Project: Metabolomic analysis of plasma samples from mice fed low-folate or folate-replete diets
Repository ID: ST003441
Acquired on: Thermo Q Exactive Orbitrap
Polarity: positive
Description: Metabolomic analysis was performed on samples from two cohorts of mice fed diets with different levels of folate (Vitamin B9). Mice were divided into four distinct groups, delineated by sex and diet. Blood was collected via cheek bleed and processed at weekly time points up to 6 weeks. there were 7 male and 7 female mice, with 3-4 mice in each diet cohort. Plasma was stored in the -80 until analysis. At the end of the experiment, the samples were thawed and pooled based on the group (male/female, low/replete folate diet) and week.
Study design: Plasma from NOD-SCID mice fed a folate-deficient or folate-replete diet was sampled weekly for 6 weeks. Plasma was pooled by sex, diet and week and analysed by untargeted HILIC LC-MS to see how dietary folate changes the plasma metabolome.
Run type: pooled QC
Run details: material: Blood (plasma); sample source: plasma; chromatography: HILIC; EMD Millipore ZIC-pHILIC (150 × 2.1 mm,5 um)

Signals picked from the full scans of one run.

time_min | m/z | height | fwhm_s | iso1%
7.29 | 893.433 | 2.7e5 | 29 | -
7.29 | 187.108 | 2.2e5 | 26 | -
7.29 | 212.074 | 1.3e5 | 21 | -
7.29 | 249.185 | 1.3e5 | 41 | -
7.29 | 228.232 | 8.1e4 | 10 | -
7.29 | 225.123 | 7.6e4 | 17 | -
7.31 | 926.905 | 1.9e5 | 12 | -
7.31 | 304.175 | 1.6e5 | 13 | -
7.31 | 237.196 | 9.7e4 | 23 | -
7.31 | 191.169 | 6.8e4 | 17 | -
7.33 | 127.050 | 3.1e5 | 11 | -
7.33 | 893.146 | 2.9e5 | 14 | -
7.33 | 322.054 | 2.8e5 | 14 | -
7.33 | 175.071 | 1.4e5 | 13 | -
7.33 | 304.899 | 1.1e5 | 10 | -
7.33 | 878.440 | 8.5e4 | 11 | -
7.35 | 834.516 | 4.8e5 | 23 | -
7.35 | 116.065 | 3.2e5 | 16 | -
7.35 | 197.053 | 1.5e5 | 7 | -
7.35 | 226.107 | 1.1e5 | 20 | -
7.35 | 212.116 | 9.1e4 | 13 | -
7.37 | 927.796 | 3.2e5 | 25 | -
7.37 | 925.571 | 1.4e5 | 11 | -
7.37 | 158.045 | 9.7e4 | 11 | -
7.39 | 116.103 | 4.0e5 | 5 | -
7.39 | 893.003 | 3.7e5 | 12 | -
7.39 | 927.684 | 3.4e5 | 32 | -
7.39 | 893.290 | 3.3e5 | 21 | -
7.39 | 122.079 | 1.3e5 | 7 | -
7.39 | 97.991 | 1.0e5 | 45 | -
7.39 | 212.075 | 9.8e4 | 8 | -
7.41 | 834.717 | 6.1e5 | 6 | -
7.41 | 892.859 | 3.1e5 | 8 | -
7.41 | 892.717 | 2.5e5 | 24 | -
7.41 | 155.010 | 2.0e5 | 10 | -
7.43 | 116.076 | 5.3e5 | 13 | -
7.43 | 117.068 | 4.8e5 | 6 | -
7.43 | 834.917 | 4.2e5 | 12 | -
7.43 | 873.277 | 2.3e5 | 13 | -
7.43 | 217.118 | 2.2e5 | 25 | -
